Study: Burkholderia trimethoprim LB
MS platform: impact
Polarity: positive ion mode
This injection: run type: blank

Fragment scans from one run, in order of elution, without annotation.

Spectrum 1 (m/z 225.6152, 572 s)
158.0481=45
201.5884=45
207.6057=314
208.1059=64
208.5963=34
216.6112=999
217.1123=159
225.6162=106

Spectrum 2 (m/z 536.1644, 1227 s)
73.0459=335
147.0646=462
148.0641=54
149.0439=532
150.0461=49
167.0546=111
207.0312=86
221.0835=150
223.0637=72
225.0422=91
239.0938=82
265.0209=47
281.0497=999
282.0511=283
283.0487=133
299.0609=948
300.0613=212
301.0596=91
326.9650=154
341.0170=49
344.9746=157
359.0273=51
415.0352=111
503.1080=348
504.1082=174
505.1034=70
519.1379=232
520.1372=103
521.1375=39
536.1646=210

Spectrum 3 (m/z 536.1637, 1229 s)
73.0460=276
147.0647=469
148.0657=59
149.0439=409
150.0452=44
167.0549=97
207.0315=66
221.0834=133
222.0857=24
223.0633=72
225.0416=98
239.0940=68
265.0186=55
266.9985=26
281.0502=999
282.0509=233
283.0477=111
299.0611=802
300.0620=184
301.0590=91
326.9655=160
327.9659=23
341.0162=62
344.9760=124
345.9750=42
359.0284=60
415.0361=92
416.0386=39
417.0346=22
503.1066=322
504.1069=157
505.1062=92
519.1382=234
520.1383=99
521.1374=61
536.1650=182

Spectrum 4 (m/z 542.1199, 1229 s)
541.1196=999
542.1201=517

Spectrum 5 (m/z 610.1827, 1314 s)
73.0461=894
74.0470=58
147.0650=400
148.0667=55
149.0446=409
150.0457=77
167.0548=78
207.0316=57
221.0840=687
222.0852=89
223.0811=49
225.0427=84
239.0949=365
240.0941=79
266.9987=528
267.9995=133
268.9957=66
281.0505=499
282.0517=133
283.0495=50
285.0100=502
286.0092=104
299.0615=317
300.0636=86
326.9646=69
344.9765=80
355.0702=999
356.0704=319
357.0681=145
371.1024=51
400.9852=142
401.9853=51
402.9833=52
418.9942=113
577.1275=71
610.1836=769

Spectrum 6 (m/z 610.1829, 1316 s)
73.0462=751
74.0475=58
147.0651=421
148.0660=61
149.0444=357
167.0547=60
207.0320=51
221.0838=618
222.0850=124
223.0815=50
225.0431=55
239.0946=275
240.0954=55
266.9988=529
267.9991=114
268.9947=69
281.0508=474
282.0513=105
283.0484=47
285.0097=404
286.0105=100
287.0068=46
299.0617=325
300.0617=83
326.9659=69
344.9764=63
355.0696=999
356.0710=326
357.0678=145
371.1011=52
400.9855=161
401.9853=57
415.0361=47
418.9946=69
577.1261=41
610.1840=629

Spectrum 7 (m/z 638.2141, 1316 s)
638.2159=999

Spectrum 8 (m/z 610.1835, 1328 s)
73.0462=960
74.0486=82
147.0650=397
148.0654=64
149.0444=429
150.0452=40
167.0553=77
221.0837=602
222.0849=126
223.0809=57
225.0422=92
239.0946=298
240.0954=87
266.9989=533
267.9994=135
268.9818=72
281.0506=361
282.0518=97
283.0495=41
285.0092=449
286.0099=136
287.0084=61
299.0609=348
300.0609=85
326.9663=73
344.9770=68
355.0690=999
356.0709=305
357.0682=156
371.1003=47
400.9844=137
401.9874=41
415.0339=45
418.9950=77
577.1254=44
610.1833=706

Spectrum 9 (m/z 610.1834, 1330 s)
73.0464=999
74.0473=91
147.0650=418
149.0446=399
150.0455=65
167.0545=91
207.0330=58
221.0842=576
222.0842=75
225.0429=63
239.0947=312
240.0947=72
266.9989=431
267.9994=90
268.9938=67
281.0506=359
282.0527=102
283.0493=62
285.0088=493
286.0095=92
287.0087=45
299.0614=385
300.0618=74
326.9668=70
344.9766=59
355.0702=801
356.0708=284
357.0668=106
371.1016=47
400.9844=147
401.9836=60
418.9968=71
610.1838=607
